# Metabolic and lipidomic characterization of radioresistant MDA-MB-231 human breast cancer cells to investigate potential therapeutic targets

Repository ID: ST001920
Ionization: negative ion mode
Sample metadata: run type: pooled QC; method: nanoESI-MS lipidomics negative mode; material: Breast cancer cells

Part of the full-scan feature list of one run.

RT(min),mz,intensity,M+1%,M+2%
0.37,606.2,3.4e3,-,-
0.37,831.5,3.4e3,-,-
0.37,820.3,3.1e3,-,-
0.37,1073.4,2.3e3,-,-
0.37,887.6,5.8e3,59,30
0.37,761.8,3.0e3,-,-
0.37,579.1,2.9e3,-,-
0.37,838.6,2.5e3,54,-
0.37,806.1,2.4e3,-,-
0.37,628.2,2.2e3,-,-
0.37,835.5,5.0e3,81,-
0.37,1040.4,3.6e3,-,-
0.37,631.7,2.5e3,-,-
0.37,1039.7,2.3e3,-,-
0.37,640.3,2.2e3,-,-
0.37,582.0,4.0e3,-,-
0.37,533.2,2.8e3,-,-
0.37,722.7,2.8e3,-,-
0.37,1039.3,2.5e3,-,-
0.37,1086.5,2.5e3,-,-
0.37,1052.9,2.4e3,-,-
0.37,1090.5,2.3e3,-,-
0.37,812.4,2.3e3,71,-
0.37,511.1,4.5e3,-,-
0.37,551.2,3.6e3,-,-
0.37,567.6,3.3e3,-,-
0.37,816.5,3.1e3,-,-
0.37,1066.8,2.5e3,104,-
0.38,806.4,3.5e3,-,-
0.38,630.7,3.0e3,-,-
0.38,624.2,2.7e3,-,-
0.38,1086.3,2.6e3,-,-
0.38,744.5,2.2e3,-,-
0.38,616.1,5.5e3,-,-
0.38,608.4,5.1e3,-,-
0.38,600.1,3.2e3,59,-
0.38,791.4,2.7e3,-,-
0.38,589.0,3.7e3,-,-
0.38,510.6,3.4e3,-,-
0.38,552.4,2.7e3,-,-
0.38,718.6,4.3e3,-,-
0.38,559.5,3.8e3,-,-
0.38,626.2,2.9e3,53,-
0.38,1068.3,2.7e3,-,-
0.38,618.5,2.5e3,-,-
0.38,614.7,2.4e3,-,-
0.39,606.6,3.9e3,-,-
0.39,861.7,3.5e3,-,-
0.39,558.3,3.2e3,-,-
0.39,818.0,2.9e3,-,-
0.39,1069.0,2.8e3,64,-
0.39,764.4,2.2e3,-,-
0.39,761.3,6.0e3,56,-
0.39,719.5,3.9e3,-,-
0.39,577.3,2.7e3,-,-
0.39,538.2,5.9e3,-,-
0.39,607.1,4.8e3,-,-
0.39,580.3,3.9e3,-,-
0.39,592.7,2.8e3,-,-
0.39,1036.3,2.8e3,-,-
0.39,1064.5,2.7e3,-,-
0.39,1038.4,2.2e3,-,-
0.39,583.2,5.7e3,-,-
0.39,578.0,5.4e3,57,-
0.39,750.5,3.4e3,-,-
0.39,774.6,3.4e3,-,-
0.39,1040.3,3.0e3,-,-
0.39,1041.8,2.7e3,-,-
0.39,626.4,2.7e3,-,-
0.39,837.4,2.7e3,-,-
0.39,773.6,2.5e3,-,-
0.39,484.2,2.3e3,-,-
0.39,883.7,2.3e3,-,-
0.39,556.1,2.3e3,-,-
0.39,589.7,2.2e3,-,-
0.39,596.3,5.6e3,-,-
0.39,509.3,4.4e3,-,-
0.39,1066.4,4.1e3,-,-
0.39,888.6,3.5e3,-,-
0.39,600.0,3.5e3,-,-
0.39,810.2,3.4e3,-,-
0.39,633.2,3.2e3,-,-
0.39,618.1,3.2e3,-,-
0.39,615.0,3.0e3,-,-
0.39,598.0,2.9e3,-,-
0.39,721.6,2.7e3,-,-
0.39,1062.3,2.4e3,-,-
0.39,804.4,2.4e3,-,-
0.39,819.7,2.4e3,-,-
0.40,774.6,3.5e3,59,-
0.40,761.9,3.5e3,-,-
0.40,639.8,2.7e3,-,-
0.40,884.6,2.2e3,-,-
0.40,592.2,4.9e3,-,-
0.40,550.2,3.3e3,-,-
0.40,804.5,2.6e3,-,-
0.40,549.2,2.4e3,-,-
0.40,534.6,5.9e3,-,-
0.40,1066.7,3.5e3,-,-
0.40,591.6,3.1e3,-,-
